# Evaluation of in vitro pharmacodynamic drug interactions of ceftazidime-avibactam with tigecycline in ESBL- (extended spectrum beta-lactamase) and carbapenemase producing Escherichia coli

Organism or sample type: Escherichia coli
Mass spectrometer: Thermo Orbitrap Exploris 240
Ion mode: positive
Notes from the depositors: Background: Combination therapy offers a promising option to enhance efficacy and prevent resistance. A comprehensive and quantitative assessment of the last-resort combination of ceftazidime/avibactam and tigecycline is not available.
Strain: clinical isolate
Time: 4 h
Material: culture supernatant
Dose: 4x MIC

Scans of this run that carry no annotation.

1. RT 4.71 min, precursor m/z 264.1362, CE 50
70.0650 / 10000
71.0683 / 3496

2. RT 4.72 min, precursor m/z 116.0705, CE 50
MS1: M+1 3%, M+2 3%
70.0651 / 10000
116.0705 / 1793

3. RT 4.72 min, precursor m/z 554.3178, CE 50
228.4115 / 10000
70.0652 / 4231
69.3613 / 1760
69.6450 / 1393
72.0813 / 1367
127.7027 / 1348

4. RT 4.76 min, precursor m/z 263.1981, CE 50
70.0650 / 10000

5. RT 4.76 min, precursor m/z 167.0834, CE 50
121.0842 / 10000
104.0574 / 1537
120.0807 / 1490

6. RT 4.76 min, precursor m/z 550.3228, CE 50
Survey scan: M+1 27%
228.4137 / 10000
70.0652 / 5615
228.4594 / 2532
175.0084 / 2386
228.3602 / 1934
227.4538 / 1689
380.3428 / 1559
228.3079 / 1310
62.6454 / 1260
76.2898 / 1260

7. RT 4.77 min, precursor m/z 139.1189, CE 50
92.1102 / 10000
47.0530 / 2130
46.0643 / 795
75.0909 / 443

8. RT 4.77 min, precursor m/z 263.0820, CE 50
70.0650 / 10000

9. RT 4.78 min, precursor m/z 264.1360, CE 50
70.0650 / 10000
71.0683 / 3467

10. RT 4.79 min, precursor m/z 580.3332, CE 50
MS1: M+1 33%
70.0652 / 10000
182.1612 / 2075
206.9954 / 1973
264.0457 / 1815

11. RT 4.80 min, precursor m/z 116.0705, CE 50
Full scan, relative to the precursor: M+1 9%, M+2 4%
70.0651 / 10000
116.0705 / 1835

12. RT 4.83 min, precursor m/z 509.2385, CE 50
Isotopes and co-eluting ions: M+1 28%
228.4035 / 10000
228.4342 / 8428
68.6013 / 2957
87.3956 / 2910
61.0478 / 2800
160.9253 / 2800
91.5762 / 2629
64.0383 / 2473

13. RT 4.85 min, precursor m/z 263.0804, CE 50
70.0650 / 10000

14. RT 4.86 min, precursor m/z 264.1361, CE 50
70.0650 / 10000
71.0683 / 3918

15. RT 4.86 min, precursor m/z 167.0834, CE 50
121.0842 / 10000
104.0574 / 1354
120.0806 / 1246

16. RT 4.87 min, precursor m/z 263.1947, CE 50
70.0650 / 10000

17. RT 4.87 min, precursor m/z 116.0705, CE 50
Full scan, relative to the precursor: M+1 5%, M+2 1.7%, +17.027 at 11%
70.0651 / 10000
116.0705 / 1904

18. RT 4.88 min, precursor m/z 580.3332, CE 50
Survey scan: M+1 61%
228.4123 / 10000
70.0651 / 2566
157.1237 / 776
232.5205 / 741
64.3614 / 725
70.7980 / 717
69.3810 / 701
64.3178 / 654
86.3572 / 652
82.4658 / 597

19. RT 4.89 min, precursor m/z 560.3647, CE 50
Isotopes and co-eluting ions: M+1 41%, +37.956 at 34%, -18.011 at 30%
228.4175 / 10000
70.0651 / 2583
228.3918 / 633
86.0967 / 603
157.5819 / 533
77.2818 / 512
514.4817 / 504

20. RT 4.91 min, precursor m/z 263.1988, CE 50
70.0650 / 10000

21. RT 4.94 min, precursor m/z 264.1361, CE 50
70.0650 / 10000
71.0683 / 3655

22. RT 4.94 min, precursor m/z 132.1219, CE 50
86.0964 / 10000
44.0494 / 1240
43.0543 / 321

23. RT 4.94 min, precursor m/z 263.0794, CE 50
70.0650 / 10000

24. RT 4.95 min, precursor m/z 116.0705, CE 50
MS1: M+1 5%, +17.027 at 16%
70.0650 / 10000
116.0705 / 1940

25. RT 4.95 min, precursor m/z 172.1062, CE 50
126.1008 / 10000
109.0743 / 1699
61.0103 / 323

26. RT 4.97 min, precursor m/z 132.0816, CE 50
86.0963 / 10000
44.0494 / 1288
43.0542 / 334

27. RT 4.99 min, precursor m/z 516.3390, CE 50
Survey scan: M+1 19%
228.4285 / 10000
228.3964 / 3564
70.0651 / 3494
93.4729 / 1222
126.5267 / 1194
86.0974 / 1179
108.7468 / 1171
109.1439 / 1110
210.6040 / 1097
154.5811 / 1044

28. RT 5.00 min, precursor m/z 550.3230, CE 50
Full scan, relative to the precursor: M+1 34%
228.4173 / 10000
70.0650 / 7017
263.1378 / 1368
94.6907 / 949
59.6577 / 857
103.7943 / 803
111.7951 / 730

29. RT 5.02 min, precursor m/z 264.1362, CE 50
70.0650 / 10000
71.0683 / 3801

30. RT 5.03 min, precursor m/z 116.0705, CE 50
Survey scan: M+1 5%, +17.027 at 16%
70.0650 / 10000
116.0705 / 1908

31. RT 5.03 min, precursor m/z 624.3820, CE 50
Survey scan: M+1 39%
195.1124 / 10000
70.0654 / 6392
254.1610 / 5132
97.0262 / 4636

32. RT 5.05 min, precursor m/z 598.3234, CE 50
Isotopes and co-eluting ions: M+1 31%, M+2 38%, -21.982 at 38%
70.0650 / 10000
228.4243 / 9985
263.1394 / 1465
66.8241 / 1146
160.9647 / 995

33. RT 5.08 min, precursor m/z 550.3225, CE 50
70.0649 / 10000
86.9975 / 3291
353.1545 / 2964
160.8032 / 2600

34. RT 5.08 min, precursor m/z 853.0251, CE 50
228.4333 / 10000
228.4009 / 9902
392.1913 / 2634
457.8311 / 2617
93.8429 / 2578
93.7906 / 2482
690.7745 / 2466
194.7211 / 2297
108.3131 / 2291
128.4715 / 2203

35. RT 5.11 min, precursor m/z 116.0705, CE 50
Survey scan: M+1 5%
70.0651 / 10000
116.0706 / 1886

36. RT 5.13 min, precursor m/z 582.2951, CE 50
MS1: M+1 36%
70.0650 / 10000
228.4291 / 3086
228.4044 / 2944
129.3128 / 1887
94.2404 / 1536

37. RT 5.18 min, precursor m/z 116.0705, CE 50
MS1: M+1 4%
70.0651 / 10000
116.0706 / 2081

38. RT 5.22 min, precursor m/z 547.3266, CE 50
86.0961 / 10000
70.0651 / 8496
127.1408 / 7100
348.6550 / 6821
193.2267 / 6802
142.8695 / 6558

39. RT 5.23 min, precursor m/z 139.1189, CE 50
92.1101 / 10000
47.0532 / 1525
74.0865 / 1367

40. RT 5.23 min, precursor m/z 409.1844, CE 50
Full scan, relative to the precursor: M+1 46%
120.0801 / 10000
409.1840 / 8403
402.3160 / 8354
313.2437 / 7266
350.3503 / 6724

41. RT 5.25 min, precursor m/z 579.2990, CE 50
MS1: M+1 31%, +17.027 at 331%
189.1155 / 10000
284.1612 / 9331
281.2356 / 8574
277.7573 / 8174

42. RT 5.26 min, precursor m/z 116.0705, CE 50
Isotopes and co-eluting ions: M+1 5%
70.0650 / 10000
116.0705 / 2015

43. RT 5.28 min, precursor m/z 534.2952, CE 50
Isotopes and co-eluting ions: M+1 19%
70.0649 / 10000
169.0351 / 8853
324.3784 / 8423
187.8295 / 8140
108.8744 / 8066
113.1323 / 7651

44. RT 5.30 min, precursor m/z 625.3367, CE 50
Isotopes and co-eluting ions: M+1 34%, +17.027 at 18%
298.8127 / 10000
72.0808 / 9209
70.0650 / 8589
145.1871 / 7637

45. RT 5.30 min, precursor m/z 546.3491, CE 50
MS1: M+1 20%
70.0652 / 10000
86.0963 / 4983
116.0705 / 4412
250.9168 / 3333
351.0038 / 3079
72.0806 / 2791

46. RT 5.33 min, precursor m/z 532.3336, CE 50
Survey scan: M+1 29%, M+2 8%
70.0653 / 10000
72.0809 / 5991
116.0708 / 5806
215.1407 / 5186
320.0485 / 3098
278.7002 / 2937
275.1164 / 2932
191.1245 / 2888
97.9272 / 2751
460.7401 / 2737

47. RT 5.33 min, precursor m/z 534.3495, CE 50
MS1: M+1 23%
228.4151 / 10000
72.0808 / 3054
159.1126 / 2179
228.4692 / 1833
228.3690 / 1632
113.8124 / 1598
294.5460 / 1440
122.5248 / 1433
105.6697 / 1428
112.7534 / 1417

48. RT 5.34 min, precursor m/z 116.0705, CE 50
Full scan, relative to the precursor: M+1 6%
70.0650 / 10000
116.0705 / 1996

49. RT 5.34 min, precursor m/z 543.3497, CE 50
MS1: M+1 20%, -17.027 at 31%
70.0652 / 10000
460.0867 / 6196
471.1314 / 5356
99.0122 / 5098

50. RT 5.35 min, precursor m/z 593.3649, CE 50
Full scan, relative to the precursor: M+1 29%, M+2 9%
228.4284 / 10000
228.3975 / 3071
84.0808 / 1577
168.5027 / 1520
71.5153 / 1444
153.1931 / 1403
124.1206 / 1383
101.5198 / 1376
205.3779 / 1359

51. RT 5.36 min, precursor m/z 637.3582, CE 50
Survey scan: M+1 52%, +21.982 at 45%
228.4171 / 10000
70.0649 / 1385

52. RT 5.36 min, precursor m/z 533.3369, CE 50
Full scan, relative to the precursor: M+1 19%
228.4329 / 10000
228.4008 / 8423
70.0651 / 1522
72.0808 / 1044
76.7778 / 983
99.5384 / 980
97.1665 / 892
128.9324 / 880

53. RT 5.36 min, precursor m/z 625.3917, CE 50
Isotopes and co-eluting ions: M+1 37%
228.4321 / 10000
228.4000 / 5913
125.4295 / 2263
66.4474 / 1908
329.7387 / 1814
243.1489 / 1714
83.6540 / 1675
91.3650 / 1595
107.6200 / 1581

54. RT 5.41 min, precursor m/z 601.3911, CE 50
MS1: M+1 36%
228.1704 / 10000
211.1447 / 8589
86.0965 / 7705
84.0807 / 3970
415.3748 / 3313
185.1214 / 3018

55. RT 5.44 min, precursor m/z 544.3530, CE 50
70.0653 / 10000
228.1720 / 9692
211.1444 / 7505
72.0809 / 7183
86.0965 / 6367
84.0806 / 5728
426.7317 / 5605
209.1267 / 4966
186.2415 / 4292

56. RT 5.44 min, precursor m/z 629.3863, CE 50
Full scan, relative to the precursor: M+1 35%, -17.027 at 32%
228.4176 / 10000
70.0653 / 3354
546.7559 / 1595

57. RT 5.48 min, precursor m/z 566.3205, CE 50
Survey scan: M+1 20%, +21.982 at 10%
72.0807 / 10000
70.0650 / 8569
275.3023 / 4971
115.9604 / 4380

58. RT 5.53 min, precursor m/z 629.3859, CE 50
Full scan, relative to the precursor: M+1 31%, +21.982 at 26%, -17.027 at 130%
228.4013 / 10000
228.4336 / 9844
70.0650 / 1188
109.4182 / 1130
198.1168 / 1118
252.4130 / 1020
205.2716 / 985
69.7694 / 967

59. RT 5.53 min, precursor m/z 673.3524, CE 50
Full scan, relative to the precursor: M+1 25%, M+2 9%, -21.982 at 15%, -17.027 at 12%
228.4093 / 10000
318.5832 / 2559
238.9304 / 2424
83.4195 / 2355
236.4961 / 2258
187.0011 / 2188
171.6546 / 2185

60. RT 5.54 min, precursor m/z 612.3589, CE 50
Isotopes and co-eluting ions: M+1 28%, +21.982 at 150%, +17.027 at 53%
70.0651 / 10000
159.1129 / 5859
573.4603 / 4824
72.0806 / 4578
176.2024 / 4294
88.8802 / 4136
103.0070 / 3835
